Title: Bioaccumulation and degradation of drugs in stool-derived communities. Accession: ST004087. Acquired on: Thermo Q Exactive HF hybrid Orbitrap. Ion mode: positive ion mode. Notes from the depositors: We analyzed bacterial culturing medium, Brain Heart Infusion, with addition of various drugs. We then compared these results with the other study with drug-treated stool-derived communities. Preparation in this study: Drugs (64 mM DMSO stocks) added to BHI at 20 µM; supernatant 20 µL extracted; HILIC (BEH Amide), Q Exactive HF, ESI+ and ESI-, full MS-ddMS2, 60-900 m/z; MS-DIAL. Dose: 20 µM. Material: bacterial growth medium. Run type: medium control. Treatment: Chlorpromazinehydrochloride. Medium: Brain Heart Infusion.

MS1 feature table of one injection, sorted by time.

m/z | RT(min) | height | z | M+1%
255.963 | 0.59 | 2.5e6 | - | -
83.017 | 0.59 | 2.4e6 | - | -
153.993 | 0.59 | 1.3e6 | - | -
65.994 | 0.60 | 2.7e6 | - | -
63.007 | 0.60 | 2.3e6 | - | -
145.489 | 0.60 | 1.8e6 | - | -
159.039 | 0.61 | 4.5e6 | - | -
161.027 | 0.61 | 2.7e6 | - | -
194.154 | 0.61 | 1.9e6 | - | -
157.000 | 0.63 | 4.8e6 | - | -
81.004 | 0.63 | 2.5e6 | - | -
124.076 | 0.63 | 3.9e6 | - | -
146.060 | 0.63 | 3.0e6 | - | -
115.050 | 0.64 | 2.5e6 | - | -
160.097 | 0.64 | 2.6e6 | - | -
157.047 | 0.64 | 1.7e6 | - | -
162.077 | 0.65 | 2.7e6 | - | -
154.086 | 0.67 | 3.9e6 | - | -
138.091 | 0.67 | 3.5e6 | - | -
305.171 | 0.67 | 3.5e6 | - | -
204.123 | 0.67 | 2.6e6 | - | -
128.071 | 0.67 | 2.4e6 | - | -
186.076 | 0.67 | 1.9e6 | - | -
339.137 | 0.68 | 3.3e6 | - | -
365.903 | 0.68 | 1.2e6 | - | -
188.092 | 0.68 | 1.1e6 | - | -
96.048 | 0.68 | 1.1e6 | - | -
135.499 | 0.68 | 3.2e6 | - | -
182.129 | 0.69 | 4.7e6 | - | -
167.082 | 0.69 | 4.4e6 | - | -
236.095 | 0.69 | 8.5e5 | - | -
173.129 | 0.70 | 2.9e6 | - | -
149.071 | 0.70 | 2.8e6 | - | -
207.186 | 0.70 | 2.4e6 | - | -
126.494 | 0.70 | 2.3e6 | - | -
147.007 | 0.70 | 2.1e6 | - | -
108.045 | 0.70 | 1.7e6 | - | -
229.155 | 0.70 | 1.6e6 | - | -
204.087 | 0.70 | 1.0e6 | - | -
370.234 | 0.70 | 1.0e6 | - | -
227.139 | 0.70 | 4.1e6 | - | -
201.123 | 0.70 | 1.1e6 | - | -
223.968 | 0.70 | 1.0e6 | - | -
176.951 | 0.70 | 7.6e5 | - | -
198.113 | 0.70 | 5.7e5 | - | -
236.963 | 0.71 | 4.3e6 | - | -
217.977 | 0.71 | 2.0e6 | - | -
208.097 | 0.71 | 9.2e5 | - | -
296.136 | 0.71 | 8.4e5 | - | -
175.983 | 0.71 | 1.7e6 | - | -
309.155 | 0.71 | 8.6e5 | - | -
155.082 | 0.72 | 3.9e6 | - | -
122.097 | 0.72 | 3.1e6 | - | -
168.063 | 0.72 | 2.0e6 | - | -
213.102 | 0.72 | 1.2e6 | - | -
313.110 | 0.72 | 8.0e5 | - | -
196.957 | 0.73 | 2.9e6 | - | -
128.514 | 0.73 | 2.3e6 | - | -
241.170 | 0.73 | 1.5e6 | - | -
111.020 | 0.73 | 1.0e6 | - | -
313.120 | 0.73 | 9.8e5 | - | -
263.999 | 0.73 | 1.2e6 | - | -
292.103 | 0.73 | 9.1e5 | - | -
260.999 | 0.73 | 5.2e5 | - | -
319.003 | 0.74 | 3.2e6 | 1 | 27
221.968 | 0.74 | 1.4e6 | - | -
319.150 | 0.74 | 1.1e6 | - | -
319.132 | 0.75 | 4.5e6 | - | -
319.068 | 0.75 | 3.1e6 | - | -
117.006 | 0.75 | 2.1e6 | - | -
411.039 | 0.75 | 1.2e6 | - | -
174.076 | 0.75 | 1.1e6 | - | -
318.095 | 0.75 | 9.9e5 | - | -
180.158 | 0.75 | 2.0e6 | - | -
156.066 | 0.75 | 2.0e6 | - | -
318.992 | 0.75 | 1.7e6 | - | -
320.212 | 0.75 | 8.9e5 | - | -
511.255 | 0.75 | 8.8e5 | - | -
319.213 | 0.76 | 2.7e6 | - | -
130.086 | 0.77 | 1.1e6 | - | -
291.134 | 0.77 | 7.3e5 | - | -
235.108 | 0.77 | 6.0e5 | - | -
98.060 | 0.77 | 3.1e6 | - | -
169.076 | 0.77 | 3.0e6 | - | -
320.717 | 0.77 | 9.7e5 | - | -
180.102 | 0.77 | 9.5e5 | - | -
130.159 | 0.77 | 8.2e5 | - | -
218.976 | 0.77 | 5.5e5 | - | -
227.154 | 0.78 | 4.5e6 | 1 | 15
320.706 | 0.78 | 2.7e6 | - | -
138.995 | 0.78 | 2.5e6 | - | -
317.512 | 0.78 | 2.4e6 | - | -
113.964 | 0.78 | 1.6e6 | - | -
317.030 | 0.78 | 1.5e6 | - | -
180.990 | 0.78 | 1.5e6 | - | -
186.981 | 0.78 | 1.4e6 | - | -
266.165 | 0.78 | 1.3e6 | - | -
291.155 | 0.78 | 1.2e6 | - | -
287.889 | 0.78 | 9.2e5 | - | -
322.719 | 0.78 | 9.2e5 | - | -
